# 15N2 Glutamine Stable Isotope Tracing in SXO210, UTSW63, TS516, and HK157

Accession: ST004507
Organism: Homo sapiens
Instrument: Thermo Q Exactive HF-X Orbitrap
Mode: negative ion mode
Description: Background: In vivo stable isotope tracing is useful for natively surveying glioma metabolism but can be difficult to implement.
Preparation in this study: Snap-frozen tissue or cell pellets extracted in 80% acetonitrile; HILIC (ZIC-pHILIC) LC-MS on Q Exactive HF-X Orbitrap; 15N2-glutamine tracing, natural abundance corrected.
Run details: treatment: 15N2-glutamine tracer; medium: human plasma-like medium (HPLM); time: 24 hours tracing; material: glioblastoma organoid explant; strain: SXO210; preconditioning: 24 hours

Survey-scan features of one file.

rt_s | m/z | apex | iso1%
526 | 76.032 | 5.6e4 | -
527 | 119.037 | 3.5e5 | -
527 | 145.050 | 2.7e5 | -
527 | 284.978 | 2.4e5 | -
527 | 269.004 | 2.3e5 | -
527 | 340.924 | 2.0e5 | -
527 | 96.977 | 1.4e5 | -
527 | 433.015 | 9.1e4 | -
527 | 84.009 | 6.7e4 | -
527 | 99.045 | 5.9e4 | -
529 | 353.028 | 6.0e5 | 15
529 | 188.056 | 4.7e5 | -
529 | 225.245 | 3.7e5 | -
529 | 313.053 | 2.6e5 | -
529 | 166.018 | 2.0e5 | -
529 | 196.065 | 1.1e5 | -
529 | 456.857 | 9.2e4 | -
529 | 241.217 | 8.8e4 | -
529 | 171.066 | 8.7e4 | -
529 | 139.975 | 8.5e4 | -
529 | 164.148 | 7.6e4 | -
529 | 122.058 | 5.4e4 | -
530 | 77.040 | 6.2e5 | -
530 | 187.001 | 3.6e5 | -
530 | 161.045 | 3.2e5 | -
530 | 132.982 | 2.1e5 | -
530 | 300.492 | 9.1e4 | -
530 | 199.134 | 8.2e4 | -
530 | 77.819 | 7.4e4 | -
530 | 309.170 | 6.9e4 | -
530 | 255.238 | 6.9e4 | -
530 | 113.061 | 6.0e4 | -
531 | 202.975 | 1.3e5 | -
531 | 119.011 | 1.1e5 | -
531 | 120.022 | 6.2e4 | -
532 | 223.028 | 1.7e5 | -
532 | 204.970 | 6.5e4 | -
532 | 155.071 | 4.9e4 | -
533 | 225.246 | 2.8e5 | -
533 | 124.040 | 2.1e5 | -
533 | 179.014 | 1.9e5 | -
533 | 164.463 | 1.2e5 | -
533 | 187.097 | 1.2e5 | -
533 | 108.021 | 9.0e4 | -
533 | 155.037 | 6.7e4 | -
534 | 83.025 | 4.9e5 | -
534 | 146.025 | 3.2e5 | -
534 | 111.009 | 1.5e5 | -
534 | 132.056 | 1.5e5 | -
534 | 142.020 | 1.4e5 | -
534 | 247.022 | 1.3e5 | -
534 | 121.037 | 1.2e5 | -
534 | 154.014 | 1.0e5 | -
534 | 165.603 | 5.7e4 | -
535 | 275.125 | 6.0e5 | 12
535 | 165.028 | 5.0e5 | -
535 | 121.032 | 4.9e5 | -
535 | 165.030 | 4.7e5 | -
535 | 165.032 | 3.6e5 | -
535 | 174.992 | 2.6e5 | -
535 | 125.024 | 2.0e5 | -
535 | 233.924 | 1.5e5 | -
535 | 221.012 | 1.4e5 | -
535 | 282.033 | 1.3e5 | -
535 | 292.946 | 1.2e5 | -
535 | 154.062 | 1.2e5 | -
535 | 165.578 | 1.0e5 | -
535 | 179.100 | 9.7e4 | -
535 | 179.011 | 8.1e4 | -
535 | 164.035 | 7.6e4 | -
535 | 233.154 | 6.8e4 | -
537 | 283.029 | 5.9e5 | -
537 | 165.007 | 4.7e5 | -
537 | 361.007 | 3.5e5 | -
537 | 99.009 | 1.7e5 | -
537 | 367.105 | 1.7e5 | -
537 | 359.119 | 9.0e4 | -
537 | 134.047 | 8.6e4 | -
537 | 123.020 | 7.7e4 | -
537 | 97.041 | 6.9e4 | -
537 | 139.015 | 6.5e4 | -
538 | 114.019 | 2.4e5 | -
538 | 222.015 | 1.9e5 | -
538 | 261.059 | 1.5e5 | -
538 | 225.062 | 1.3e5 | -
538 | 147.946 | 1.2e5 | -
538 | 80.012 | 1.2e5 | -
538 | 147.030 | 1.1e5 | -
538 | 185.118 | 1.1e5 | -
538 | 360.010 | 9.5e4 | -
538 | 90.010 | 8.3e4 | -
538 | 169.098 | 7.7e4 | -
538 | 297.243 | 6.1e4 | -
538 | 77.819 | 5.5e4 | -
538 | 90.028 | 4.3e4 | -
539 | 171.006 | 6.9e5 | -
539 | 166.027 | 9.6e4 | -
540 | 121.026 | 2.7e5 | -
540 | 171.139 | 1.0e5 | -
540 | 89.026 | 8.8e4 | -
